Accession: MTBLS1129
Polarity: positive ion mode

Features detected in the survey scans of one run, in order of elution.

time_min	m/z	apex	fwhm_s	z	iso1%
2.60	993.903	2.8e3	1	-	-
2.60	494.281	2.6e3	2	-	-
2.60	715.507	2.5e3	2	-	-
2.60	494.027	2.3e3	2	2	73
2.61	710.362	9.5e3	2	-	-
2.61	621.449	5.0e3	3	-	-
2.61	621.194	4.8e3	2	2	53
2.61	993.700	3.3e3	2	-	-
2.61	993.501	3.3e3	3	-	-
2.61	993.302	2.5e3	2	-	-
2.61	834.242	2.2e3	2	2	152
2.61	460.841	2.1e3	3	-	-
2.61	710.373	7.0e3	3	-	-
2.61	448.188	5.9e3	2	3	82
2.62	466.251	7.3e3	2	2	43
2.62	177.138	4.0e3	5	-	-
2.62	171.099	3.2e3	7	-	-
2.62	323.821	3.0e3	2	3	55
2.62	255.013	3.4e3	4	-	-
2.62	535.751	3.3e3	2	-	-
2.62	517.774	3.1e3	2	-	-
2.62	498.530	2.8e3	2	2	73
2.62	492.774	2.6e3	2	-	-
2.62	590.257	2.1e3	1	-	-
2.63	404.485	7.3e3	2	2	33
2.63	357.504	6.1e3	2	3	54
2.63	430.263	4.7e3	2	-	-
2.63	587.583	4.0e3	2	-	-
2.63	498.784	3.3e3	3	-	-
2.63	344.871	2.5e3	3	-	-
2.63	404.739	5.8e3	2	-	-
2.63	539.314	3.4e3	2	-	-
2.63	587.342	3.3e3	1	2	87
2.63	470.274	3.2e3	2	-	-
2.64	494.772	4.3e3	3	-	-
2.65	494.777	4.1e3	2	-	-
2.65	308.184	2.5e3	3	-	-
2.65	315.139	2.0e3	2	-	-
2.65	256.954	3.5e3	10	-	-
2.65	593.907	2.0e3	1	-	-
2.66	362.238	4.4e3	3	-	-
2.66	409.183	3.6e3	1	-	-
2.67	216.086	2.7e3	5	-	-
2.67	479.603	2.3e3	1	-	-
2.67	519.766	2.2e3	2	-	-
2.67	529.296	4.0e3	2	3	105
2.67	687.319	3.1e3	2	2	63
2.67	647.939	2.3e3	3	-	-
2.68	397.229	6.3e3	3	2	49
2.68	397.481	6.1e3	3	-	-
2.68	540.289	2.1e3	2	-	-
2.68	272.933	9.6e3	4	-	-
2.68	325.399	4.6e3	2	-	-
2.68	649.279	2.3e3	2	2	92
2.69	543.616	7.2e3	2	3	92
2.69	325.149	6.1e3	2	-	-
2.69	336.193	5.4e3	2	-	-
2.69	145.005	2.7e3	4	-	-
2.69	378.871	2.6e3	2	1	32
2.69	168.565	2.6e3	135	-	-
2.69	445.843	2.6e3	2	-	-
2.69	553.784	5.9e3	2	2	92
2.69	417.449	2.5e3	2	-	-
2.70	554.036	6.8e3	2	-	-
2.70	218.974	4.6e3	2	-	-
2.70	230.889	2.3e3	3	-	-
2.70	223.990	2.2e3	2	-	-
2.70	330.204	5.8e3	3	1	20
2.70	255.010	3.9e3	18	-	-
2.70	207.126	3.3e3	3	-	-
2.70	541.285	3.1e3	2	-	-
2.70	319.168	2.9e3	3	-	-
2.70	407.185	2.4e3	2	-	-
2.70	738.385	2.2e3	2	-	-
2.70	279.910	2.0e3	13	-	-
2.71	646.341	3.6e3	2	2	109
2.71	344.878	2.8e3	4	-	-
2.71	656.076	2.2e3	2	-	-
2.71	438.196	2.2e3	2	-	-
2.71	646.587	4.8e3	3	-	-
2.71	144.999	2.6e3	4	-	-
2.71	620.329	2.3e3	2	-	-
2.72	511.507	3.7e3	2	2	61
2.72	430.266	2.9e3	2	-	-
2.72	546.786	2.8e3	3	-	-
2.72	481.255	2.6e3	2	2	43
2.72	511.765	2.6e3	2	-	-
2.72	628.680	2.4e3	2	-	-
2.72	272.936	9.6e3	2	-	-
2.72	546.291	4.8e3	2	2	46
2.72	471.757	4.4e3	2	-	-
2.72	471.508	3.7e3	1	2	48
2.73	344.872	2.7e3	3	-	-
2.73	220.020	2.2e3	3	-	-
2.73	394.863	2.1e3	6	-	-
2.74	218.974	5.5e3	3	-	-
2.74	426.961	4.4e3	2	-	-
2.74	241.976	3.0e3	4	-	-
2.74	478.489	2.1e3	2	-	-
2.74	427.214	4.0e3	2	-	-
2.74	557.299	3.0e3	2	-	-
2.74	569.275	3.0e3	2	3	52
2.74	568.950	3.0e3	2	-	-
2.74	540.803	2.0e3	2	-	-
2.75	538.781	3.2e3	2	-	-
2.75	249.918	3.1e3	21	-	-
2.75	447.562	2.2e3	2	3	85
2.75	415.252	8.0e3	2	1	22
2.75	300.201	2.9e3	2	2	34
2.75	115.960	2.9e3	40	-	-
2.75	538.531	2.9e3	2	2	79
2.75	453.208	2.8e3	2	-	-
2.75	307.905	2.1e3	3	-	-
2.76	343.538	1.1e4	2	3	57
2.76	599.386	4.4e3	2	-	-
2.76	182.985	2.6e3	52	-	-
2.76	343.129	1.0e4	2	-	-
2.76	218.151	1.0e4	12	-	-
2.77	145.006	3.0e3	9	-	-
2.77	274.968	3.0e3	9	-	-
2.77	344.878	2.7e3	5	-	-
2.78	397.226	6.0e3	2	2	46
2.78	236.999	5.3e3	18	-	-
2.78	502.264	5.2e3	2	3	91
2.78	442.924	2.7e3	2	-	-
2.78	216.950	2.2e3	6	-	-
2.78	106.086	2.0e3	2	-	-
2.79	316.057	3.8e3	2	-	-
2.79	615.298	3.2e3	2	-	-
2.79	451.219	2.8e3	2	-	-
2.79	542.292	2.1e3	2	-	-
2.80	245.138	5.8e3	2	-	-
2.80	274.965	3.5e3	6	-	-
2.80	164.145	2.5e3	3	-	-
2.80	617.965	2.0e3	2	-	-
2.80	229.942	2.0e3	13	-	-
2.80	314.064	3.1e3	2	-	-
2.81	618.125	4.9e3	2	3	83
2.81	529.971	3.1e3	3	-	-
2.81	741.547	3.1e3	3	-	-
2.81	218.974	5.1e3	11	-	-
2.81	256.954	3.5e3	4	-	-
2.81	741.741	3.3e3	3	-	-
2.81	617.955	2.5e3	3	3	180
2.82	530.253	3.1e3	2	-	-
2.82	530.109	3.1e3	3	-	-
2.82	307.907	2.3e3	2	-	-
2.82	216.086	2.4e3	3	-	-
2.83	686.342	2.3e3	2	-	-
2.83	230.889	2.1e3	5	-	-
2.83	576.622	5.0e3	2	3	97
2.83	459.275	3.9e3	2	-	-
2.83	649.130	3.1e3	3	3	81
2.84	721.276	3.3e3	2	1	56
2.84	498.944	2.6e3	2	3	79
2.84	556.546	2.6e3	3	-	-
2.84	125.038	2.6e3	66	-	-
2.84	597.983	2.5e3	3	-	-
2.85	431.995	5.1e3	2	-	-
2.85	513.608	3.5e3	2	-	-
2.85	376.563	2.8e3	2	-	-
2.85	299.492	2.2e3	3	-	-
2.85	513.949	2.1e3	2	-	-
2.85	163.060	2.9e3	3	-	-
2.86	510.939	9.5e3	2	3	77
2.86	282.903	3.4e3	4	-	-
2.86	159.968	2.4e3	50	-	-
2.86	376.891	2.2e3	3	-	-
2.86	523.591	2.6e3	2	-	-
2.86	648.326	2.1e3	2	-	-
2.87	452.249	5.2e3	2	-	-
2.87	523.927	7.1e3	2	3	89
2.87	393.708	5.3e3	3	-	-
2.87	436.663	2.8e3	2	-	-
2.88	393.452	1.0e4	2	-	-
2.88	520.801	8.7e3	2	2	56
2.88	216.086	2.6e3	3	-	-
2.88	393.955	2.3e3	2	-	-
2.88	623.061	2.0e3	2	-	-
2.89	245.917	2.8e3	7	-	-
2.89	499.927	2.3e3	2	-	-
2.90	177.949	5.3e3	4	-	-
2.90	236.999	5.1e3	4	-	-
2.90	475.325	4.3e3	2	-	-
2.90	500.784	2.3e3	2	-	-
2.90	125.038	2.7e3	88	-	-
2.91	260.925	2.0e3	5	-	-
2.91	525.289	9.6e3	2	1	27
2.91	503.306	2.2e3	2	-	-
2.92	423.257	4.9e3	3	-	-
2.92	494.274	3.8e3	2	2	51
2.92	271.916	2.7e3	24	-	-
2.92	289.928	2.5e3	10	-	-
2.92	256.954	3.3e3	3	-	-
2.92	329.854	3.2e3	2	3	54
2.93	272.936	9.9e3	5	-	-
2.93	304.211	4.6e3	3	-	-
2.93	471.763	3.3e3	3	-	-
2.93	627.676	6.6e3	2	3	97
2.93	564.322	4.5e3	2	2	60
2.93	274.965	3.3e3	2	-	-
2.93	480.497	2.7e3	3	-	-
2.93	480.750	2.4e3	3	-	-
2.94	632.957	4.1e3	2	3	82
2.94	218.151	9.7e3	16	-	-
2.94	474.973	5.4e3	2	-	-
2.94	236.999	5.4e3	4	-	-
2.94	514.808	4.6e3	2	-	-
2.94	441.267	2.0e3	2	2	57
2.95	515.303	2.8e3	3	-	-
2.95	344.871	2.8e3	9	-	-
2.95	400.243	7.9e3	3	3	78
2.95	215.093	5.9e3	339	-	-
2.95	599.850	5.4e3	3	2	71
2.95	255.010	3.5e3	3	-	-
2.95	144.982	2.7e3	6	-	-
2.95	537.800	2.2e3	2	-	-
2.96	273.951	6.6e3	3	-	-
2.97	569.314	5.1e3	2	-	-
2.97	564.360	1.1e4	2	1	25
2.98	569.307	5.9e3	3	-	-
2.98	195.966	2.6e3	4	-	-
2.98	307.933	2.2e3	3	-	-
2.98	459.482	9.8e3	2	-	-
2.98	459.228	8.0e3	2	2	64
2.98	628.332	4.5e3	2	-	-
2.98	628.086	3.3e3	2	-	-
2.98	611.968	3.2e3	2	3	128
2.98	274.961	2.9e3	3	-	-
2.98	653.014	2.6e3	1	-	-
2.99	272.933	1.0e4	15	-	-
2.99	126.990	6.3e3	60	-	-
2.99	641.634	2.7e3	2	3	89
2.99	637.821	2.0e3	2	-	-
2.99	459.980	2.0e3	3	-	-
3.00	271.168	2.8e3	3	-	-
3.00	436.751	3.4e3	2	2	72
3.01	540.292	3.8e3	2	-	-
3.02	188.918	1.1e4	1	-	-
3.02	88.021	1.0e4	2	-	-
3.02	231.907	1.0e4	62	-	-
3.02	273.955	9.5e3	4	-	-
3.02	100.111	7.6e3	1	-	-
3.02	192.941	5.7e3	3	-	-
3.02	77.038	5.5e3	2	-	-
3.02	368.850	4.1e3	2	-	-
3.02	179.062	3.9e3	2	-	-
3.02	302.078	3.2e3	2	-	-
3.02	482.214	2.6e3	2	3	85
3.03	543.799	2.9e3	3	-	-
3.03	216.086	2.5e3	6	-	-
3.03	554.114	2.0e3	1	-	-
3.03	595.326	8.6e3	3	2	42
3.03	409.534	5.4e3	2	3	62
3.03	255.010	3.7e3	8	-	-
3.03	627.800	2.5e3	2	-	-
3.03	168.566	2.5e3	16	-	-
3.03	693.147	2.0e3	2	-	-
3.04	608.383	6.9e3	2	-	-
3.04	613.341	4.4e3	2	-	-
3.04	553.947	2.4e3	2	-	-
3.04	223.990	2.3e3	8	-	-
3.04	156.984	2.2e3	17	-	-
3.05	171.994	2.6e3	30	-	-
3.05	203.032	2.2e3	12	-	-
3.05	229.942	2.0e3	2	-	-
3.06	540.037	3.1e3	2	2	35
3.06	279.910	2.0e3	11	-	-
3.06	278.027	4.0e3	3	-	-
3.06	249.918	2.8e3	8	-	-
3.06	289.927	2.7e3	9	-	-
3.07	176.555	5.9e3	106	-	-
3.07	551.702	4.1e3	2	-	-
3.07	154.005	4.1e3	114	-	-
3.07	515.418	3.7e3	2	-	-
3.07	539.791	2.8e3	3	-	-
3.07	551.893	2.8e3	2	-	-
3.08	218.974	5.3e3	3	-	-
3.08	282.907	3.5e3	2	-	-
3.08	597.277	2.1e3	3	-	-
3.08	597.084	2.3e3	2	-	-
3.09	595.317	8.9e3	2	2	72
3.09	556.988	4.5e3	3	3	74
3.09	409.864	4.3e3	2	3	50
3.09	652.403	3.9e3	2	-	-
3.09	605.884	3.7e3	2	-	-
3.09	605.684	3.7e3	2	-	-
3.09	756.599	2.8e3	2	2	148
3.09	436.254	2.5e3	2	2	57
3.09	605.490	2.3e3	2	-	-
3.09	556.997	4.1e3	3	3	81
3.09	326.066	4.0e3	3	-	-
3.09	757.355	3.3e3	2	-	-
3.09	606.083	2.5e3	2	-	-
3.09	657.367	2.4e3	2	-	-
3.09	159.561	2.1e3	60	-	-
3.09	307.911	2.1e3	3	-	-
3.10	273.951	6.5e3	4	-	-
3.10	282.903	4.3e3	2	-	-
3.10	241.973	2.7e3	3	-	-
3.10	642.701	2.4e3	2	-	-
3.11	643.095	3.4e3	2	-	-
3.11	642.898	3.4e3	2	-	-
3.11	803.370	2.7e3	2	2	75
3.11	803.117	2.0e3	2	1	76
3.11	272.933	9.8e3	4	-	-
3.11	536.567	2.3e3	2	3	89
3.11	261.898	2.1e3	6	-	-
3.12	256.954	4.0e3	6	-	-
3.12	470.759	1.0e4	2	2	59
3.13	249.922	2.7e3	3	-	-
3.13	307.904	2.1e3	3	-	-
3.14	218.977	4.7e3	3	-	-
3.14	717.342	2.6e3	2	2	74
3.14	260.925	2.0e3	9	-	-
3.15	216.086	2.3e3	2	-	-
3.15	915.873	3.8e3	2	2	91
3.15	471.921	3.0e3	2	-	-
3.15	711.028	2.8e3	1	3	105
3.15	291.113	2.3e3	7	-	-
3.16	923.856	4.6e3	2	2	96
3.16	628.894	3.6e3	2	3	90
3.16	610.917	3.2e3	3	-	-
3.16	472.176	2.7e3	2	-	-
3.16	659.266	2.4e3	2	-	-
3.16	611.585	2.3e3	2	-	-
3.16	968.910	2.0e3	2	2	98
3.16	217.104	8.5e3	3	-	-
3.17	182.190	7.6e3	2	-	-
3.17	307.909	2.3e3	4	-	-
3.17	223.990	2.2e3	12	-	-
3.17	307.934	2.1e3	3	-	-
3.18	147.039	4.1e3	2	-	-
3.18	282.907	4.0e3	3	-	-
3.18	241.102	2.2e3	2	-	-
3.19	218.974	5.2e3	2	-	-
3.19	195.959	2.8e3	15	-	-
3.20	344.872	2.6e3	5	-	-
3.20	168.565	2.5e3	133	-	-
3.21	188.069	4.7e3	4	1	16
3.21	735.738	3.5e3	2	-	-
3.21	219.899	3.1e3	31	-	-
3.21	503.501	2.9e3	2	-	-
3.21	216.086	2.5e3	13	-	-
3.21	430.244	5.2e3	2	1	25
3.21	548.788	4.1e3	3	2	65
3.21	735.064	4.0e3	2	-	-
3.21	503.244	2.7e3	3	-	-
3.21	171.991	2.4e3	15	-	-
3.21	503.787	2.1e3	2	-	-
3.22	271.114	6.8e3	2	-	-
3.22	118.122	8.1e3	58	-	-
3.23	273.955	6.1e3	3	-	-
3.23	223.987	2.1e3	3	-	-
3.23	272.933	9.8e3	4	-	-
3.23	560.973	3.3e3	2	3	93
3.23	216.950	2.5e3	10	-	-
3.23	229.942	2.1e3	3	-	-
3.24	236.070	3.3e3	8	-	-
3.24	274.968	2.9e3	2	-	-
3.25	267.159	2.5e3	2	-	-
3.25	132.902	2.2e3	153	-	-
3.25	137.984	2.0e3	3	-	-
3.25	126.994	5.6e3	2	-	-
3.25	580.310	4.6e3	2	2	64
3.25	249.918	2.8e3	6	-	-
3.25	320.120	2.2e3	4	-	-
3.26	622.347	1.0e4	2	2	54
3.26	236.999	5.6e3	15	-	-
3.26	427.882	5.0e3	2	3	70
3.26	633.334	3.3e3	2	2	75
3.26	245.917	2.8e3	3	-	-
3.26	167.549	5.6e3	273	-	-
3.26	170.117	3.0e3	2	-	-
3.27	591.322	5.6e3	3	-	-
3.27	218.974	5.1e3	8	-	-
3.27	748.641	3.1e3	3	-	-
3.27	592.132	2.4e3	3	-	-
3.27	741.045	2.1e3	3	-	-
3.28	739.155	1.1e4	2	2	58
3.28	591.529	1.0e4	3	-	-
3.28	591.729	9.1e3	2	-	-
3.28	738.910	7.8e3	2	2	123
3.28	591.934	5.6e3	3	-	-
3.28	599.117	3.2e3	3	-	-
3.28	289.922	2.6e3	5	-	-
3.28	204.888	2.5e3	58	-	-
3.28	748.898	2.5e3	3	-	-
3.28	740.699	2.4e3	2	-	-
3.28	272.933	1.0e4	5	-	-
3.28	218.151	9.0e3	17	-	-
3.28	147.035	5.0e3	166	-	-
3.28	255.010	3.9e3	26	-	-
3.28	149.043	3.0e3	2	-	-
3.28	344.875	3.0e3	11	-	-
3.29	289.927	2.8e3	21	-	-
3.29	230.889	2.1e3	6	-	-
3.30	241.976	2.6e3	3	-	-
3.30	315.074	4.1e3	2	-	-
3.30	282.903	3.9e3	8	-	-
